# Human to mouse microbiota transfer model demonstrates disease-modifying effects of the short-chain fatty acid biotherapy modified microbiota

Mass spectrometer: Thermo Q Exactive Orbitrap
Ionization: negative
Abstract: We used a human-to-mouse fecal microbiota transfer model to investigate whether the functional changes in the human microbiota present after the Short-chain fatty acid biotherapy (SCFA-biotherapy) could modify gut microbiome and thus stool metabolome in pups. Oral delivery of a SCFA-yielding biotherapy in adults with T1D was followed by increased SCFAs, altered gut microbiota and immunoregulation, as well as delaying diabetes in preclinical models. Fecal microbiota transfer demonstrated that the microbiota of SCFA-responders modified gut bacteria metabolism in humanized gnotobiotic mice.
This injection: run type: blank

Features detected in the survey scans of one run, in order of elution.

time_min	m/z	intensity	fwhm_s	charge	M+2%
10.77	972.6771	5.1e4	6	-	-
10.79	100.9950	1.5e5	13	-	-
10.79	126.9048	7.9e4	36	-	-
10.79	272.0184	4.2e4	19	-	-
10.79	730.7842	3.6e4	7	-	-
10.81	761.4778	5.5e4	12	-	-
10.81	129.0192	4.9e4	55	-	-
10.81	946.6606	4.8e4	21	-	-
10.81	618.8049	4.0e4	13	-	-
10.81	560.8169	3.9e4	5	-	-
10.82	927.6785	6.5e4	22	-	-
10.82	738.1047	5.3e4	7	-	-
10.84	726.7471	6.2e4	19	-	-
10.84	598.7954	5.0e4	17	-	-
10.84	439.8515	4.5e4	9	-	-
10.84	222.9247	3.7e4	15	-	-
10.85	250.9203	8.3e4	32	-	-
10.85	864.7224	7.2e4	23	-	-
10.85	772.7421	7.0e4	13	-	-
10.85	666.7793	5.9e4	19	-	-
10.85	689.4460	3.9e4	10	-	-
10.87	787.3952	5.3e4	22	-	-
10.87	140.0717	4.8e4	46	-	-
10.87	294.8904	4.3e4	8	-	-
10.87	144.0662	4.2e4	8	-	-
10.88	813.7301	1.1e5	7	-	-
10.88	683.8160	5.7e4	14	-	-
10.88	197.0453	5.1e4	36	-	-
10.88	757.7425	4.1e4	5	-	-
10.90	768.7331	1.1e5	8	-	-
10.90	162.9530	5.9e4	11	-	-
10.90	98.0245	5.7e4	29	-	-
10.90	166.9835	5.5e4	29	-	-
10.90	810.7243	4.4e4	17	-	-
10.91	548.8195	8.3e4	10	-	-
10.91	811.7596	6.5e4	22	-	-
10.91	694.7604	6.5e4	25	-	-
10.91	919.6947	5.6e4	18	-	-
10.93	106.0409	1.1e5	7	-	-
10.93	724.7651	1.1e5	11	-	-
10.93	145.0506	6.3e4	10	-	-
10.93	91.6383	5.1e4	13	-	-
10.93	878.7048	4.7e4	12	-	-
10.93	261.1497	4.0e4	9	-	-
10.93	138.0561	3.6e4	7	-	-
10.95	100.9748	1.4e5	15	-	-
10.95	122.9774	6.2e4	12	-	-
10.95	992.6779	5.6e4	7	-	-
10.95	893.7693	5.3e4	8	-	-
10.95	792.7353	5.1e4	14	-	-
10.95	140.9722	4.8e4	13	-	-
10.96	817.3952	6.3e4	7	-	-
10.96	725.8067	4.3e4	10	-	-
10.96	752.0726	4.0e4	7	-	-
10.98	144.9945	9.2e4	7	-	-
10.98	702.7893	8.2e4	10	-	-
10.98	739.2565	7.5e4	4	-	-
10.98	873.3765	5.6e4	8	-	-
10.98	485.8518	5.1e4	20	-	-
10.98	798.7966	4.7e4	13	-	-
10.98	184.9366	4.6e4	7	-	-
10.98	121.0406	4.3e4	15	-	-
10.98	109.0405	3.8e4	10	-	-
10.99	629.7845	1.2e5	8	-	-
10.99	682.7681	8.7e4	64	-	-
10.99	830.7278	8.3e4	13	-	-
10.99	580.8116	5.7e4	9	-	-
10.99	704.7614	5.2e4	29	-	-
10.99	87.0450	4.5e4	9	-	-
10.99	128.0716	4.3e4	8	-	-
11.01	119.0348	9.2e4	34	-	-
11.01	651.7774	6.3e4	23	-	-
11.01	681.4319	5.1e4	8	-	-
11.01	832.7095	4.7e4	8	-	-
11.01	958.6770	4.7e4	7	-	-
11.01	164.0715	4.5e4	27	-	-
11.01	197.1180	4.1e4	22	-	-
11.01	95.9854	3.7e4	31	-	-
11.01	947.6770	3.6e4	8	-	-
11.02	767.4126	1.1e5	38	-	-
11.02	113.0356	5.1e4	13	-	-
11.02	146.9858	4.3e4	14	-	-
11.02	107.9339	4.2e4	20	-	-
11.02	267.2329	4.2e4	8	-	-
11.04	866.7129	9.7e4	49	-	-
11.04	666.2793	8.5e4	54	-	-
11.04	788.7335	7.5e4	22	-	-
11.04	221.0862	7.1e4	13	-	-
11.04	620.7829	6.9e4	33	-	-
11.04	134.9611	6.4e4	10	-	-
11.04	87.0086	5.5e4	22	-	-
11.04	506.7931	4.4e4	12	-	-
11.05	874.6970	7.7e4	60	-	-
11.05	159.0664	5.5e4	25	-	-
11.05	932.6911	5.2e4	8	-	-
11.05	92.0656	3.7e4	11	-	-
11.07	747.7874	7.4e4	15	-	-
11.07	122.9574	6.4e4	16	-	-
11.07	765.4069	6.1e4	12	-	-
11.07	158.9761	6.0e4	15	-	-
11.07	228.9082	4.9e4	6	-	-
11.07	188.9627	4.8e4	5	-	-
11.07	91.0219	4.1e4	34	-	-
11.09	100.9729	1.6e5	11	-	-
11.09	122.9778	6.7e4	7	-	-
11.09	96.9849	4.9e4	22	-	-
11.09	904.7636	4.6e4	12	-	-
11.09	119.0499	4.5e4	11	-	-
11.10	100.9783	1.5e5	23	-	-
11.10	894.6941	8.1e4	8	-	-
11.10	1089.6316	6.8e4	11	-	-
11.10	91.6383	5.5e4	4	-	-
11.12	821.7155	9.4e4	56	-	-
11.12	492.8333	8.3e4	21	-	-
11.12	694.7590	6.9e4	9	-	-
11.12	560.8157	4.5e4	9	-	-
11.12	125.0354	4.1e4	35	-	-
11.13	167.0576	1.2e5	60	-	-
11.13	838.0543	1.0e5	26	-	-
11.13	924.6710	6.2e4	18	-	-
11.13	648.1164	5.0e4	7	-	-
11.13	151.0400	4.7e4	7	-	-
11.13	223.7980	4.2e4	19	-	-
11.13	112.0402	3.6e4	10	-	-
11.15	178.1009	6.3e4	16	-	-
11.15	661.4482	4.2e4	12	-	-
11.15	128.9804	4.2e4	19	-	-
11.15	272.0187	4.1e4	13	-	-
11.16	826.7278	8.0e4	48	-	-
11.16	840.6941	6.2e4	9	-	-
11.16	1142.6134	6.0e4	11	-	-
11.16	269.2485	5.9e4	30	-	-
11.16	239.9294	5.2e4	16	-	-
11.16	545.8131	4.5e4	17	-	-
11.16	597.3861	4.0e4	8	-	-
11.18	689.4459	6.5e4	18	-	-
11.18	772.2417	6.3e4	16	2	-
11.18	199.1337	5.6e4	26	-	-
11.18	737.4175	4.9e4	7	-	-
11.18	103.4126	3.8e4	42	-	-
11.19	662.7697	1.4e5	31	-	-
11.19	142.9171	6.9e4	39	-	-
11.19	655.2867	6.3e4	21	-	-
11.19	587.8035	5.9e4	7	-	-
11.19	713.4729	5.9e4	66	-	-
11.19	184.9402	5.8e4	15	-	-
11.19	212.8347	5.5e4	13	-	-
11.19	418.8624	4.5e4	19	-	-
11.21	972.6783	7.9e4	11	-	-
11.21	694.8080	7.2e4	25	-	-
11.21	598.7953	6.9e4	9	-	-
11.21	683.8174	5.7e4	12	-	-
11.21	91.6383	5.4e4	10	-	-
11.21	439.8499	4.3e4	7	-	-
11.21	116.0351	4.0e4	18	-	-
11.23	409.8657	1.0e5	7	-	-
11.23	833.7366	1.0e5	35	-	-
11.23	144.9936	8.6e4	7	-	-
11.23	966.0058	7.3e4	17	-	-
11.23	633.2953	6.7e4	12	-	-
11.23	620.7835	6.3e4	7	-	-
11.23	508.8363	5.6e4	66	-	-
11.23	122.9489	5.2e4	8	-	-
11.23	485.8519	5.1e4	9	-	-
11.23	140.9722	5.1e4	10	-	-
11.23	87.0450	4.5e4	11	-	-
11.23	158.9759	4.4e4	11	-	-
11.23	121.0406	3.9e4	7	-	-
11.24	100.9752	1.6e5	8	-	-
11.24	140.9192	7.6e4	66	-	-
11.24	200.9418	6.8e4	95	-	-
11.24	614.7994	6.4e4	27	-	-
11.24	894.6972	5.7e4	4	-	-
11.24	128.0717	3.6e4	4	-	-
11.24	101.0124	3.6e4	7	-	-
11.26	336.8952	1.6e5	40	-	-
11.26	735.7498	1.0e5	14	-	-
11.26	106.0409	8.5e4	5	-	-
11.26	141.9815	7.4e4	27	-	-
11.26	782.0727	6.9e4	17	-	-
11.27	873.3767	9.3e4	22	-	-
11.27	458.8269	7.0e4	11	-	-
11.27	939.6943	6.9e4	7	-	-
11.27	453.3349	6.7e4	27	-	-
11.27	110.0246	4.6e4	16	-	-
11.27	193.0501	4.5e4	12	-	-
11.27	481.8430	4.0e4	6	-	-
11.27	120.9487	3.9e4	7	-	-
11.27	197.1180	3.6e4	12	-	-
11.29	841.7152	1.1e5	12	-	-
11.29	171.0662	9.1e4	21	-	-
11.29	629.7871	8.3e4	21	-	-
11.29	699.4755	5.2e4	11	-	-
11.29	580.8139	4.7e4	13	-	-
11.29	279.2487	4.7e4	43	-	-
11.30	128.9804	5.2e4	8	-	-
11.32	91.6378	6.5e4	8	-	-
11.33	652.7857	1.4e5	34	-	-
11.33	1116.6337	8.0e4	46	-	-
11.33	524.8674	7.9e4	6	-	-
11.33	288.1565	7.8e4	21	-	-
11.33	666.7792	6.6e4	15	-	-
11.33	906.7291	5.5e4	8	-	-
11.33	107.9340	4.3e4	12	-	-
11.33	757.7439	4.1e4	7	-	-
11.35	886.7200	1.3e5	39	-	-
11.35	686.2764	9.5e4	9	-	-
11.35	184.9853	7.5e4	8	-	-
11.35	919.6881	7.2e4	6	-	-
11.35	196.9353	6.9e4	9	-	-
11.35	761.4776	5.1e4	11	-	-
11.35	774.7454	4.8e4	8	-	-
11.37	100.9940	1.1e5	5	-	-
11.37	188.9249	9.3e4	9	-	-
11.37	640.7836	8.7e4	4	-	-
11.37	205.1598	5.7e4	21	-	-
11.37	272.0181	4.5e4	6	-	-
11.38	100.9782	1.6e5	16	-	-
11.38	122.9576	9.7e4	31	-	-
11.38	895.3599	8.1e4	11	-	-
11.38	769.7658	7.2e4	14	-	-
11.38	727.7742	5.9e4	17	-	-
11.40	522.8076	5.5e4	7	-	-
11.40	144.9598	5.4e4	7	-	-
11.40	222.9246	5.2e4	17	-	-
11.40	417.9749	5.1e4	33	-	-
11.40	228.9007	4.7e4	10	-	-
11.41	111.0199	6.2e4	15	-	-
11.41	893.7667	5.8e4	7	-	-
11.41	117.0555	4.9e4	38	-	-
11.41	214.8327	4.7e4	28	-	-
11.43	855.7225	7.8e4	66	-	-
11.43	747.7886	7.4e4	21	-	-
11.43	202.9525	4.6e4	7	-	-
11.43	560.8163	4.4e4	10	-	-
11.44	146.9857	5.7e4	10	-	-
11.44	286.9224	5.6e4	18	-	-
11.44	148.9699	5.2e4	8	-	-
11.44	129.0191	4.4e4	14	-	-
11.46	123.9885	6.1e4	8	-	-
11.46	453.3342	4.5e4	7	-	-
11.47	724.7668	8.8e4	15	-	-
11.47	184.9950	8.7e4	7	-	-
11.47	683.8155	8.5e4	15	-	-
11.47	228.9691	8.2e4	7	-	-
11.47	188.9055	7.9e4	6	-	-
11.47	939.6959	7.8e4	9	-	-
11.47	162.9826	5.8e4	6	-	-
11.47	140.0716	4.9e4	19	-	-
11.47	316.0449	4.8e4	8	-	-
11.49	122.9499	8.8e4	6	-	-
11.51	944.0166	8.9e4	18	-	-
11.51	125.0353	6.2e4	12	-	-
11.51	221.0819	5.4e4	19	-	-
11.51	87.0086	4.2e4	17	-	-
11.52	228.2048	9.2e4	43	-	-
11.52	156.0665	4.7e4	11	-	-
11.52	87.0450	4.1e4	11	-	-
11.54	758.7575	1.1e5	22	-	-
11.54	641.8227	1.1e5	28	-	-
11.54	420.8763	9.8e4	17	-	-
11.54	580.3134	7.0e4	19	2	-
11.54	129.0920	6.2e4	19	-	-
11.54	458.8262	5.7e4	7	-	-
11.54	516.3298	5.3e4	9	-	-
11.54	141.9661	3.9e4	9	-	-
11.55	167.9316	6.3e4	30	-	-
11.55	824.6507	5.9e4	7	-	-
11.55	135.0308	5.3e4	10	-	-
11.55	128.9804	5.0e4	12	-	-
11.57	694.8056	1.2e5	35	-	-
11.57	629.7840	6.5e4	7	-	-
11.57	159.0659	4.5e4	7	-	-
11.58	852.7131	1.1e5	39	-	-
11.58	144.9542	9.0e4	18	-	-
11.58	504.8583	7.5e4	23	-	-
11.58	91.6383	6.6e4	15	-	-
11.58	640.7836	6.4e4	6	-	-
11.58	202.9525	6.1e4	11	-	-
11.58	392.8541	5.7e4	27	-	-
11.58	125.0742	5.7e4	10	-	-
11.60	864.7254	9.8e4	20	-	-
11.60	811.7571	9.6e4	10	-	-
11.60	248.8949	9.0e4	21	-	-
11.60	655.2863	7.0e4	6	-	-
11.60	322.0780	6.7e4	11	-	-
11.60	139.9754	5.3e4	17	-	-
11.61	384.0517	1.0e5	23	-	-
11.61	873.3718	9.4e4	7	-	-
11.61	845.2258	8.8e4	7	-	-
11.61	727.7698	8.0e4	8	-	-
11.61	129.0556	7.1e4	17	-	-
11.63	237.0914	1.0e5	21	-	-
11.63	115.0009	5.5e4	20	-	-
11.63	686.7773	5.5e4	7	-	-
11.65	188.9249	1.1e5	8	-	-
11.65	450.0236	8.9e4	12	-	-
11.65	895.3612	8.3e4	8	-	-
11.65	170.9967	7.4e4	17	-	-
11.65	268.9389	5.6e4	26	-	-
11.66	188.9570	1.4e5	36	-	-
11.66	705.7953	8.9e4	44	-	-
11.66	184.9384	8.7e4	12	-	-
11.66	91.6381	6.5e4	4	-	-
11.66	347.8632	5.9e4	7	-	-
11.66	165.0191	5.8e4	9	-	-
11.66	490.0156	4.6e4	9	-	-
11.66	269.2485	4.4e4	10	-	-
11.68	838.0542	1.1e5	20	-	-
11.68	272.0183	5.5e4	14	-	-
11.68	782.0718	5.0e4	8	-	-
11.69	560.3151	8.3e4	62	-	-
11.69	145.0506	6.2e4	7	-	-
11.69	628.7687	6.1e4	7	-	-
11.71	122.9571	1.2e5	13	-	-
11.71	780.7543	1.1e5	15	-	-
11.71	184.9956	9.0e4	16	-	-
11.71	166.9424	8.8e4	10	-	-
11.71	875.7328	8.5e4	8	-	-
11.71	821.7149	7.9e4	20	-	-
11.71	122.9492	7.8e4	10	-	-
11.71	788.7330	6.8e4	10	-	-
11.71	418.8637	6.4e4	14	-	-
11.71	739.7613	6.2e4	14	-	-
11.72	674.7918	1.3e5	27	-	-
11.72	144.9566	7.3e4	5	-	-
11.72	143.0347	6.7e4	35	-	-
11.72	171.1390	6.2e4	6	-	-
11.72	629.7848	6.1e4	7	-	-
11.72	453.3346	5.0e4	7	-	-
11.74	760.7500	1.6e5	16	-	-
11.74	772.2422	9.0e4	20	-	-
11.74	141.9661	5.0e4	5	-	-
11.74	458.8264	4.4e4	6	-	-
11.75	713.4714	9.2e4	20	-	-
11.75	485.8524	9.2e4	10	-	-
11.75	116.9344	7.6e4	33	-	-
11.75	386.8677	4.3e4	8	-	-
11.77	972.6771	7.1e4	7	-	-
11.77	129.0919	7.0e4	18	-	-
11.77	163.0613	4.3e4	6	-	-
11.79	739.2583	1.0e5	27	-	-
11.79	599.8317	8.9e4	60	-	-
11.79	91.6381	6.5e4	8	-	-
11.79	140.0716	4.0e4	7	-	-
11.80	609.7876	1.3e5	19	-	-
11.80	860.0433	1.3e5	19	-	-
11.80	648.1169	8.2e4	6	-	-
11.80	222.9246	6.0e4	7	-	-
11.80	279.2170	5.4e4	19	-	-
11.82	746.7497	1.2e5	52	-	-
11.82	188.9725	1.0e5	15	-	-
11.82	686.2761	8.8e4	13	-	-
11.82	88.0402	7.1e4	36	-	-
11.82	142.9172	5.9e4	11	-	-
11.82	184.9456	5.7e4	8	-	-
11.82	142.0507	5.0e4	12	-	-
11.82	125.0355	4.2e4	7	-	-
11.83	250.0365	1.7e5	149	-	-
11.83	547.8257	9.0e4	12	-	-
11.83	825.2238	7.9e4	28	-	-
11.83	235.1210	5.6e4	16	-	-
11.83	91.0220	5.2e4	6	-	-
11.85	144.9535	8.5e4	7	-	-
11.86	188.9058	8.8e4	6	-	-
11.86	200.9416	6.9e4	4	-	-
11.86	272.0183	6.6e4	6	-	-
11.88	420.8756	1.2e5	6	-	-
11.88	409.8655	1.0e5	7	-	-
11.88	94.9836	8.0e4	12	-	-
11.88	182.9554	7.3e4	7	-	-
11.88	110.0245	4.9e4	8	-	-
11.89	188.9102	1.6e5	10	-	-
11.89	100.9991	1.5e5	5	-	-
11.89	747.7868	1.2e5	18	-	-
11.89	122.9525	1.2e5	32	-	-
11.89	614.7996	9.2e4	13	-	-
11.89	347.9074	8.2e4	5	-	-
11.89	683.8138	8.1e4	6	-	-
11.89	286.9223	7.7e4	18	-	-
11.89	187.0975	7.7e4	13	-	-
11.89	184.9404	7.6e4	16	-	-
11.89	162.9369	7.3e4	20	-	-
11.89	845.2242	6.7e4	11	-	-
11.91	758.7633	1.2e5	12	-	-
11.91	162.9459	9.0e4	7	-	-
11.91	144.9573	7.8e4	17	-	-
11.91	162.9859	7.0e4	9	-	-
11.91	269.9275	6.7e4	20	-	-
11.91	140.9594	6.4e4	6	-	-
11.91	239.9294	4.4e4	5	-	-
11.92	122.9580	1.4e5	13	-	-
11.92	142.9822	1.1e5	10	-	-
11.92	188.9624	1.1e5	7	-	-
11.92	548.8219	9.2e4	34	-	-
11.92	944.0168	8.4e4	7	-	-
11.92	122.9796	7.5e4	7	-	-
11.92	157.0507	5.8e4	15	-	-
11.92	714.8148	5.5e4	5	-	-
11.94	833.7379	1.3e5	28	-	-
